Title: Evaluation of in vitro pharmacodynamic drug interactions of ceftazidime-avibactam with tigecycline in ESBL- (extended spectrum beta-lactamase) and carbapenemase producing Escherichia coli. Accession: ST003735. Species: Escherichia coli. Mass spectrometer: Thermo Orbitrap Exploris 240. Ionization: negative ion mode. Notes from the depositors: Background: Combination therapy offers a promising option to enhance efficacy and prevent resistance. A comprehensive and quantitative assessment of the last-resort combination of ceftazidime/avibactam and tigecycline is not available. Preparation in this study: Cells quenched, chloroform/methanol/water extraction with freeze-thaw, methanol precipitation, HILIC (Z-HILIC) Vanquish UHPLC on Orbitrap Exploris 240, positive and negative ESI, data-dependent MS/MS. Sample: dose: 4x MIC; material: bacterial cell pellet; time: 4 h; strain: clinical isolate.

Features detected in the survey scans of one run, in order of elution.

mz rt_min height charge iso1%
235.074 1.50 1.4e5 - -
226.093 1.50 1.4e5 - -
209.058 1.50 1.3e5 - -
195.068 1.50 1.3e5 - -
140.047 1.50 1.3e5 - -
226.074 1.50 1.3e5 - -
152.047 1.50 1.2e5 - -
231.100 1.50 1.1e5 - -
185.071 1.50 1.1e5 - -
203.058 1.50 1.1e5 - -
65.016 1.50 1.1e5 - -
135.057 1.50 1.1e5 - -
176.083 1.50 1.0e5 - -
114.020 1.50 1.0e5 - -
189.042 1.50 9.6e4 - -
213.078 1.50 9.1e4 - -
162.031 1.50 8.6e4 - -
249.113 1.51 1.0e6 1 14
72.993 1.51 1.8e5 - -
190.062 1.51 9.6e4 - -
98.025 1.52 3.0e5 - -
168.103 1.52 2.0e5 - -
102.064 1.52 8.7e4 - -
277.185 1.53 5.5e5 - -
239.129 1.53 2.8e5 - -
205.160 1.53 2.0e5 - -
295.155 1.53 1.7e5 - -
245.029 1.53 1.4e5 - -
747.519 1.54 2.2e6 1 46
255.124 1.54 1.2e6 1 18
745.503 1.54 9.6e5 1 43
185.119 1.54 7.2e5 - -
773.534 1.54 6.8e5 1 43
100.999 1.54 6.1e5 - -
693.471 1.54 5.5e5 1 45
236.097 1.54 4.3e5 - -
691.456 1.54 2.5e5 1 28
279.160 1.54 2.1e5 - -
213.186 1.54 1.4e5 - -
355.195 1.54 1.3e5 - -
85.004 1.54 1.1e5 - -
349.133 1.54 1.1e5 - -
90.010 1.55 2.0e6 - -
65.999 1.55 1.6e6 - -
99.020 1.55 1.3e6 - -
108.020 1.55 1.0e6 - -
82.030 1.55 8.5e5 - -
134.060 1.55 7.0e5 - -
106.056 1.55 6.6e5 - -
79.030 1.55 5.9e5 - -
89.015 1.55 4.4e5 - -
108.040 1.55 3.6e5 - -
121.028 1.55 3.3e5 - -
733.502 1.55 2.6e5 - -
86.025 1.55 2.4e5 - -
150.031 1.55 2.2e5 - -
341.180 1.55 2.0e5 - -
249.153 1.55 1.5e5 - -
347.162 1.55 1.5e5 - -
74.025 1.55 1.4e5 - -
239.069 1.55 1.1e5 - -
313.239 1.55 8.7e4 - -
201.000 1.56 7.6e5 - -
327.164 1.56 2.8e5 - -
213.150 1.56 1.7e5 - -
403.020 1.56 1.5e5 - -
269.140 1.57 1.7e6 - -
275.140 1.57 1.6e6 1 13
209.155 1.57 1.3e6 1 18
206.960 1.57 7.1e5 - -
459.206 1.57 6.8e5 - -
309.125 1.57 6.7e5 1 20
228.124 1.57 5.7e5 - -
299.162 1.57 4.9e5 - -
273.135 1.57 4.8e5 - -
201.150 1.57 4.7e5 - -
742.539 1.57 4.3e5 1 47
687.479 1.57 3.5e5 - -
241.145 1.57 3.4e5 - -
267.091 1.57 3.2e5 - -
499.237 1.57 3.1e5 - -
285.135 1.57 2.9e5 - -
342.999 1.57 2.4e5 - -
702.509 1.57 2.4e5 - -
256.192 1.57 2.1e5 - -
183.139 1.57 2.0e5 - -
350.092 1.57 1.9e5 - -
673.464 1.57 1.8e5 - -
364.107 1.57 1.8e5 - -
221.119 1.57 1.6e5 - -
213.125 1.57 1.4e5 - -
660.460 1.57 8.9e4 - -
156.103 1.58 2.2e6 - -
147.947 1.58 2.2e6 - -
187.134 1.58 2.1e6 - -
842.495 1.58 2.0e6 1 50
228.161 1.58 1.9e6 - -
199.109 1.58 1.8e6 - -
196.972 1.58 1.7e6 - -
85.030 1.58 1.7e6 - -
162.903 1.58 1.6e6 - -
116.935 1.58 1.6e6 - -
688.492 1.58 1.5e6 1 34
844.511 1.58 1.5e6 1 55
435.252 1.58 1.5e6 - -
409.237 1.58 1.3e6 - -
169.087 1.58 1.3e6 - -
433.753 1.58 1.3e6 2 37
377.165 1.58 1.3e6 - -
164.900 1.58 1.3e6 - -
181.018 1.58 1.3e6 - -
277.123 1.58 1.2e6 - -
125.900 1.58 1.2e6 - -
495.273 1.58 1.2e6 1 21
216.995 1.58 1.2e6 - -
157.087 1.58 1.2e6 - -
371.117 1.58 1.2e6 - -
183.103 1.58 1.2e6 - -
266.075 1.58 1.2e6 1 28
227.129 1.58 1.1e6 - -
455.242 1.58 1.1e6 - -
870.526 1.58 1.0e6 1 45
449.250 1.58 9.8e5 - -
163.040 1.58 9.7e5 - -
203.083 1.58 9.5e5 - -
351.186 1.58 9.5e5 - -
149.945 1.58 8.7e5 - -
261.125 1.58 8.4e5 - -
716.524 1.58 8.3e5 1 49
507.273 1.58 8.1e5 - -
207.012 1.58 8.0e5 - -
714.508 1.58 7.5e5 1 43
203.869 1.58 7.4e5 - -
204.973 1.58 7.3e5 - -
251.060 1.58 7.3e5 - -
163.077 1.58 7.2e5 - -
125.899 1.58 7.1e5 - -
213.113 1.58 6.6e5 - -
257.140 1.58 6.5e5 - -
237.114 1.58 6.4e5 - -
437.250 1.58 5.8e5 - -
356.104 1.58 5.7e5 - -
427.753 1.58 5.7e5 - -
229.145 1.58 5.6e5 - -
275.011 1.58 5.6e5 - -
407.737 1.58 5.6e5 - -
159.103 1.58 5.6e5 - -
103.957 1.58 5.3e5 - -
447.768 1.58 5.2e5 - -
419.737 1.58 5.2e5 2 75
868.510 1.58 4.7e5 - -
407.221 1.58 4.7e5 - -
199.098 1.58 4.6e5 - -
155.072 1.58 4.5e5 - -
211.098 1.58 4.2e5 - -
127.898 1.58 4.1e5 - -
215.129 1.58 4.1e5 - -
241.031 1.58 4.0e5 - -
211.134 1.58 3.8e5 - -
243.160 1.58 3.7e5 - -
245.140 1.58 3.6e5 - -
329.234 1.58 3.6e5 - -
171.958 1.58 3.5e5 - -
187.098 1.58 3.5e5 - -
215.093 1.58 3.3e5 - -
234.077 1.58 3.3e5 - -
285.182 1.58 3.3e5 - -
143.072 1.58 3.2e5 - -
241.108 1.58 3.1e5 - -
225.150 1.58 3.1e5 - -
816.479 1.58 3.0e5 - -
205.087 1.58 3.0e5 - -
181.087 1.58 3.0e5 - -
197.082 1.58 3.0e5 - -
243.124 1.58 2.9e5 - -
214.145 1.58 2.8e5 - -
225.113 1.58 2.8e5 - -
199.134 1.58 2.7e5 - -
686.472 1.58 2.5e5 - -
227.093 1.58 2.4e5 - -
295.140 1.58 2.3e5 - -
440.761 1.58 2.3e5 - -
840.479 1.58 2.2e5 - -
230.105 1.58 2.2e5 - -
662.477 1.58 2.1e5 - -
433.237 1.58 2.0e5 - -
193.087 1.58 2.0e5 - -
71.014 1.58 1.9e5 - -
271.155 1.58 1.9e5 - -
127.077 1.58 1.8e5 - -
239.970 1.58 1.4e5 - -
312.731 1.59 2.3e6 - -
101.061 1.59 2.0e6 - -
233.093 1.59 1.7e6 - -
225.796 1.59 1.5e6 - -
216.831 1.59 9.1e5 - -
205.867 1.59 7.6e5 - -
187.055 1.59 5.9e5 - -
236.879 1.59 5.2e5 - -
227.794 1.59 4.8e5 - -
238.878 1.59 4.3e5 - -
584.273 1.59 3.0e5 - -
201.114 1.59 2.4e5 - -
139.051 1.59 1.8e5 - -
241.083 1.60 5.8e5 - -
155.083 1.60 3.7e5 - -
153.067 1.60 3.2e5 - -
134.866 1.60 2.6e5 - -
136.863 1.60 2.4e5 - -
532.266 1.60 2.3e5 1 27
158.871 1.60 1.9e5 - -
275.104 1.60 1.1e5 - -
61.018 1.61 2.3e6 - -
424.248 1.61 1.2e6 1 21
87.045 1.61 5.9e5 - -
185.093 1.61 3.6e5 - -
340.188 1.63 7.3e5 1 18
403.184 1.63 4.1e5 - -
319.130 1.63 1.8e5 - -
412.319 1.63 9.6e4 - -
83.025 1.64 1.7e6 - -
181.992 1.64 1.3e5 - -
330.204 1.64 9.6e4 - -
285.113 1.65 6.4e5 1 12
134.895 1.65 2.6e5 - -
378.162 1.65 1.5e5 1 24
250.133 1.65 1.3e5 - -
312.132 1.65 1.0e5 - -
376.165 1.66 5.0e5 - -
241.120 1.66 2.2e5 - -
390.181 1.66 1.1e5 - -
61.018 1.67 2.1e6 1 4
91.055 1.67 1.3e5 - -
329.153 1.67 1.3e5 - -
283.120 1.67 9.2e4 - -
163.040 1.68 6.1e5 1 12
130.059 1.68 2.6e5 - -
194.974 1.68 2.5e5 - -
186.114 1.68 2.3e5 1 12
172.063 1.68 1.8e5 - -
189.078 1.68 1.4e5 - -
171.068 1.69 4.9e5 - -
157.052 1.69 3.3e5 - -
186.079 1.69 3.2e5 - -
159.068 1.69 2.2e5 - -
213.090 1.69 2.2e5 - -
198.079 1.69 2.1e5 - -
175.063 1.69 1.7e5 - -
196.972 1.69 1.5e5 - -
177.078 1.69 1.2e5 - -
216.089 1.69 1.1e5 - -
214.074 1.69 1.0e5 - -
263.104 1.69 9.4e4 - -
112.017 1.70 2.3e5 - -
219.078 1.70 2.2e5 1 15
133.992 1.70 1.6e5 - -
245.029 1.71 3.7e5 - -
107.037 1.71 3.7e5 - -
145.052 1.71 2.3e5 - -
118.041 1.71 1.8e5 - -
65.999 1.71 1.5e5 - -
261.003 1.71 1.3e5 - -
110.036 1.71 1.1e5 - -
131.037 1.71 1.0e5 - -
263.065 1.71 9.8e4 - -
299.081 1.71 8.6e4 - -
193.023 1.72 1.6e5 - -
136.863 1.73 2.0e5 - -
169.834 1.75 8.2e5 - -
194.906 1.75 3.9e5 - -
173.829 1.75 1.1e5 - -
180.034 1.75 9.1e4 - -
171.832 1.76 3.2e5 - -
285.146 1.76 1.7e5 1 13
157.872 1.76 1.0e5 - -
236.953 1.77 9.3e4 - -
145.052 1.78 2.0e5 - -
107.045 1.78 1.5e5 - -
118.041 1.78 1.2e5 - -
167.837 1.79 8.5e5 - -
155.874 1.79 4.4e5 - -
157.873 1.80 1.6e5 - -
61.018 1.81 2.0e6 - -
233.105 1.82 7.5e5 1 11
136.863 1.82 2.1e5 - -
271.167 1.83 1.6e5 1 12
61.018 1.85 2.1e6 - -
232.925 1.85 1.2e5 - -
439.293 1.85 1.0e5 1 22
158.939 1.85 9.1e4 - -
267.092 1.86 3.4e5 1 14
171.012 1.86 2.1e5 - -
136.863 1.86 1.9e5 - -
167.837 1.87 6.5e5 - -
263.044 1.87 1.9e5 - -
235.120 1.87 1.7e5 1 10
107.037 1.87 1.4e5 - -
278.159 1.87 8.5e4 - -
171.068 1.89 2.6e5 - -
157.052 1.89 1.9e5 - -
186.079 1.89 1.9e5 - -
159.068 1.89 1.8e5 - -
163.063 1.89 1.7e5 - -
198.079 1.89 1.6e5 - -
145.052 1.89 1.6e5 - -
132.057 1.89 1.5e5 - -
203.940 1.89 1.3e5 - -
172.063 1.89 1.3e5 - -
225.090 1.89 1.3e5 - -
213.090 1.89 1.2e5 - -
194.974 1.89 1.1e5 - -
173.084 1.89 1.0e5 - -
61.018 1.90 2.0e6 - -
132.868 1.90 8.6e5 - -
134.865 1.90 4.0e5 - -
208.935 1.92 1.3e5 - -
214.145 1.92 1.1e5 - -
405.236 1.93 1.4e5 1 18
378.217 1.93 1.4e5 - -
342.240 1.94 1.1e6 1 17
165.838 1.94 8.5e4 - -
65.015 1.95 8.7e5 - -
145.052 1.95 2.0e5 - -
157.052 1.95 1.1e5 - -
118.041 1.95 1.0e5 - -
159.068 1.95 9.9e4 - -
163.063 1.95 9.3e4 - -
131.037 1.95 8.7e4 - -
109.041 1.96 3.4e5 1 6
107.036 1.96 2.3e5 - -
107.045 1.96 1.7e5 - -
132.057 1.96 1.5e5 - -
130.041 1.96 1.2e5 - -
120.057 1.96 1.1e5 - -
133.052 1.96 1.0e5 - -
65.999 1.96 9.2e4 - -
110.036 1.96 8.5e4 - -
180.924 1.97 2.0e5 - -
168.837 2.00 1.4e5 - -
73.030 2.01 1.3e6 - -
156.991 2.01 3.1e5 - -
136.863 2.01 1.6e5 - -
186.079 2.02 1.2e5 - -
172.830 2.02 1.1e5 - -
106.041 2.03 2.2e6 - -
170.834 2.03 2.4e5 - -
277.156 2.07 5.9e5 1 16
83.025 2.08 6.7e5 - -
320.074 2.08 1.0e5 - -
141.017 2.09 1.3e6 - -
390.181 2.13 1.0e5 - -
124.992 2.15 4.6e5 - -
354.204 2.16 3.6e5 1 18
61.018 2.17 2.0e6 - -
83.025 2.17 1.0e6 - -
65.015 2.17 7.2e5 - -
107.036 2.17 2.2e5 - -
145.052 2.17 1.9e5 - -
417.200 2.17 1.4e5 1 22
157.052 2.17 9.1e4 - -
131.037 2.18 8.6e4 - -
60.019 2.19 9.3e4 - -
83.025 2.20 8.1e5 - -
146.966 2.21 6.3e5 - -
126.953 2.22 1.1e6 - -
263.140 2.22 5.3e5 1 13
155.046 2.22 1.0e5 - -
249.088 2.22 8.6e4 1 15
115.040 2.23 1.3e6 1 5
128.949 2.24 9.6e4 - -
61.018 2.28 2.1e6 - -
106.041 2.28 1.8e6 - -
136.863 2.29 1.3e5 - -
197.043 2.29 1.1e5 - -
134.047 2.32 4.9e5 1 5
136.863 2.32 1.3e5 - -
233.105 2.33 2.1e5 1 13
392.220 2.33 1.4e5 1 23
61.018 2.35 2.1e6 - -
131.072 2.35 3.6e5 - -
334.178 2.36 1.3e5 1 16
82.954 2.38 1.6e6 - -
136.863 2.38 1.2e5 - -
229.156 2.39 1.4e6 - -
148.052 2.39 8.8e4 - -
302.066 2.40 2.7e5 1 12
145.052 2.40 1.7e5 - -
372.161 2.40 1.4e5 1 18
171.068 2.40 1.4e5 - -
157.052 2.40 1.3e5 - -
159.068 2.40 1.2e5 - -
186.079 2.40 1.1e5 - -
163.063 2.40 1.0e5 - -
326.111 2.42 3.0e5 1 12
424.150 2.42 1.5e5 - -
266.090 2.42 1.1e5 - -
229.156 2.43 1.5e6 - -
83.025 2.43 9.0e5 - -
65.015 2.43 7.8e5 - -
109.041 2.43 4.2e5 1 5
